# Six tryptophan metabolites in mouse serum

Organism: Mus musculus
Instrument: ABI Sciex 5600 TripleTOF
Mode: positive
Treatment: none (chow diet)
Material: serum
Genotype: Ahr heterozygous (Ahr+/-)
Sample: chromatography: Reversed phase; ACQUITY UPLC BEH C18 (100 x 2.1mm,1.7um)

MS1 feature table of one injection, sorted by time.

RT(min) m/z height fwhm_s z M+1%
12.61 293.171 4.4e2 31 - -
12.61 303.153 3.0e2 21 - -
12.61 460.289 2.7e2 16 - -
12.65 397.217 1.4e3 10 - -
12.65 463.304 9.8e2 13 - -
12.65 535.323 9.3e2 16 - -
12.65 604.295 5.6e2 21 - -
12.65 337.198 4.6e2 41 - -
12.65 263.163 2.7e2 36 - -
12.69 513.312 6.9e2 34 - -
12.69 796.619 6.5e2 21 - -
12.69 576.872 6.2e2 16 - -
12.69 598.884 6.1e2 16 - -
12.69 510.835 5.9e2 16 - -
12.69 623.376 5.6e2 21 - -
12.69 469.287 5.4e2 18 - -
12.69 554.860 4.8e2 21 - -
12.69 351.211 4.0e2 31 - -
12.69 539.339 3.9e2 23 - -
12.69 357.223 3.1e2 13 - -
12.69 458.286 3.0e2 18 - -
12.74 566.319 1.2e3 13 - -
12.74 821.583 5.9e2 10 - -
12.74 455.312 4.0e2 10 - -
12.74 332.205 3.7e2 18 - -
12.74 279.194 3.5e2 18 - -
12.74 173.077 1.8e2 26 - -
12.78 500.275 1.3e3 13 - -
12.78 556.301 8.9e2 21 - -
12.78 223.168 5.3e2 31 - -
12.78 546.347 5.2e2 34 - -
12.78 335.125 3.0e2 16 - -
12.82 797.586 1.1e3 8 - -
12.82 876.563 6.0e2 28 - -
12.82 392.229 5.1e2 23 - -
12.86 540.364 1.2e3 16 - -
12.86 350.253 5.0e2 18 - -
12.86 311.219 4.6e2 23 - -
12.86 197.153 3.9e2 10 - -
12.86 226.180 3.7e2 31 - -
